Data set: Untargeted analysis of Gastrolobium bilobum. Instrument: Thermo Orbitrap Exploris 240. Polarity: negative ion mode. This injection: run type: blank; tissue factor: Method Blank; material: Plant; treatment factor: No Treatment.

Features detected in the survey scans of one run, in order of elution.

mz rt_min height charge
404.8462 2.47 1.5e5 -
340.8357 2.47 1.1e5 -
320.8865 2.47 1.1e5 -
408.8232 2.47 9.9e4 -
476.7765 2.47 8.1e4 -
248.8871 2.47 7.7e4 -
92.9200 2.47 3.2e4 -
308.8638 2.47 6.4e4 -
328.8272 2.47 1.2e5 -
108.9356 2.47 7.8e4 -
307.8560 2.47 6.9e4 -
102.9021 2.47 6.4e4 -
318.7983 2.47 4.7e4 -
163.9288 2.48 1.5e5 -
337.8610 2.48 9.3e4 -
80.0016 2.48 6.4e4 -
362.9406 2.48 4.0e4 -
450.8392 2.48 1.2e5 -
440.8841 2.48 8.6e4 -
288.9365 2.48 8.5e4 -
316.8012 2.48 8.0e4 -
294.9534 2.48 7.7e4 -
144.8944 2.48 7.6e4 -
228.9634 2.48 6.2e4 -
434.8667 2.48 5.4e4 -
374.8947 2.48 3.8e4 -
518.8271 2.48 3.5e4 -
348.8595 2.48 3.5e4 -
278.9103 2.48 3.2e4 -
354.8913 2.48 1.7e5 -
302.9135 2.48 1.2e5 -
303.9121 2.48 1.2e5 -
190.8883 2.48 1.1e5 -
239.9032 2.48 9.1e4 -
184.8898 2.48 7.9e4 -
156.8948 2.48 5.4e4 -
311.8693 2.48 4.6e4 -
178.9778 2.48 3.7e4 -
418.8892 2.48 2.0e5 1
142.8967 2.48 1.1e5 -
386.9395 2.48 1.1e5 -
175.9688 2.48 9.7e4 -
335.8910 2.48 7.4e4 -
227.8945 2.48 6.6e4 -
233.9304 2.48 5.7e4 -
159.8938 2.48 5.5e4 -
373.8980 2.48 3.2e4 -
285.9085 2.49 1.9e5 -
225.8973 2.49 1.8e5 -
130.9836 2.49 1.7e5 -
340.9462 2.49 1.3e5 -
162.8935 2.49 8.5e4 -
187.8888 2.49 8.5e4 -
229.8742 2.49 8.3e4 -
276.9140 2.49 7.0e4 -
327.8315 2.49 5.9e4 -
227.9672 2.49 5.8e4 -
257.9136 2.49 5.7e4 -
292.8849 2.49 3.6e4 -
353.8489 2.49 1.1e5 -
275.8797 2.49 1.1e5 -
68.9958 2.49 6.8e4 -
275.9061 2.49 6.3e4 -
324.8348 2.49 5.6e4 -
486.8764 2.49 4.8e4 -
388.9370 2.49 4.2e4 -
195.8946 2.49 7.1e4 -
227.0572 2.49 6.6e4 -
189.8890 2.49 5.7e4 -
215.8685 2.49 5.1e4 -
186.8880 2.49 4.2e4 -
164.8955 2.49 3.7e4 -
145.9309 2.49 3.6e4 -
278.9155 2.50 5.5e4 -
241.8989 2.50 5.1e4 -
265.8509 2.50 4.7e4 -
277.8767 2.50 4.2e4 -
160.0377 2.50 4.2e4 -
311.1690 2.50 3.5e4 -
218.9653 2.50 1.4e5 -
310.8652 2.50 1.3e5 -
232.9224 2.50 7.3e4 -
164.9350 2.50 6.5e4 -
210.9405 2.50 6.4e4 -
240.8708 2.50 5.0e4 -
199.0069 2.50 3.6e4 -
220.9624 2.50 3.6e4 -
189.8581 2.50 2.2e5 -
162.8391 2.50 1.7e5 -
194.9278 2.50 1.6e5 -
196.8848 2.50 1.6e5 -
160.8420 2.50 1.5e5 -
216.9094 2.50 7.9e4 -
191.8552 2.50 4.9e4 -
114.9896 2.50 2.9e4 -
214.8799 2.50 1.2e5 -
264.8724 2.50 1.0e5 -
342.8151 2.50 8.9e4 -
410.8028 2.50 4.9e4 -
262.9022 2.50 4.4e4 -
238.8700 2.50 3.3e4 -
362.8271 2.50 3.0e4 -
378.8526 2.51 6.3e4 -
216.8770 2.51 4.2e4 -
164.9475 2.51 3.5e4 -
318.9797 2.51 6.1e4 -
224.8035 2.51 5.8e4 -
257.9135 2.51 4.8e4 -
452.7965 2.51 3.0e4 -
182.9992 2.51 1.1e5 -
349.8671 2.51 6.6e4 -
157.8718 2.51 4.9e4 -
147.9421 2.51 3.6e4 -
153.9000 2.51 1.4e5 -
158.9741 2.51 3.7e4 -
302.9134 2.51 6.4e4 -
194.9887 2.51 3.5e4 -
203.0738 2.51 2.9e4 -
226.9661 2.52 1.6e5 -
353.8489 2.52 1.2e5 -
191.9319 2.52 8.7e4 -
192.8904 2.52 5.4e4 -
289.9490 2.52 5.0e4 -
340.8546 2.52 4.2e4 -
482.7890 2.52 5.2e4 -
155.8970 2.52 4.9e4 -
194.9242 2.52 4.9e4 -
202.0725 2.52 4.8e4 -
175.9687 2.52 4.0e4 -
147.9389 2.52 3.7e4 -
189.9315 2.52 2.9e4 -
229.9370 2.52 2.7e4 -
307.8560 2.52 7.6e4 -
310.9310 2.52 3.1e4 -
321.8991 2.53 1.6e5 -
334.8636 2.53 1.3e5 -
161.8846 2.53 9.6e4 -
82.9719 2.53 5.4e4 -
294.8800 2.53 2.0e5 1
324.8346 2.53 6.5e4 -
387.8420 2.53 5.0e4 -
164.9287 2.53 3.4e4 -
100.9051 2.53 1.1e5 -
366.9842 2.53 4.2e4 -
102.9488 2.53 1.8e5 -
138.9069 2.53 1.4e5 -
175.9597 2.53 5.5e4 -
518.8288 2.53 5.0e4 -
297.8277 2.53 4.9e4 -
186.8880 2.53 4.0e4 -
178.9491 2.53 3.8e4 -
356.9240 2.53 3.5e4 -
163.9288 2.54 1.5e5 -
68.9959 2.54 1.2e5 -
227.0578 2.54 7.8e4 -
174.9512 2.54 4.1e4 -
322.9003 2.54 3.6e4 -
328.8269 2.54 1.3e5 -
404.8461 2.54 9.9e4 -
246.9880 2.54 3.5e4 -
112.0152 2.54 3.1e4 -
335.8624 2.54 3.6e4 -
340.8357 2.55 1.2e5 -
408.8235 2.55 5.3e4 -
388.8412 2.55 5.0e4 -
476.7759 2.55 4.6e4 -
326.9035 2.55 1.3e5 -
472.8336 2.55 1.0e5 -
66.0098 2.55 9.9e4 -
294.9535 2.55 5.4e4 -
96.0204 2.55 4.0e4 -
203.0737 2.55 3.8e4 -
394.8909 2.55 5.6e4 -
64.9458 2.55 3.1e4 -
205.9233 2.56 5.7e4 -
299.9192 2.56 3.7e4 -
275.9061 2.56 6.4e4 -
145.9309 2.56 3.8e4 -
289.9487 2.56 2.7e4 -
316.8012 2.56 8.7e4 -
376.8123 2.56 7.8e4 -
194.9243 2.56 4.2e4 -
182.9990 2.56 9.4e4 -
68.9960 2.57 9.9e4 -
220.9622 2.57 2.9e4 -
82.9719 2.57 5.0e4 -
212.8817 2.57 3.8e4 -
277.8769 2.57 3.3e4 -
182.9777 2.57 1.0e5 -
318.7984 2.57 7.1e4 -
356.9238 2.57 4.8e4 -
191.9463 2.57 3.4e4 -
161.0456 2.57 3.1e4 -
100.9051 2.58 9.1e4 -
174.9605 2.58 5.2e4 -
289.9377 2.58 3.4e4 -
204.0855 2.58 7.5e4 -
188.8877 2.58 7.1e4 -
79.0176 2.58 4.5e4 -
176.9521 2.58 3.0e4 -
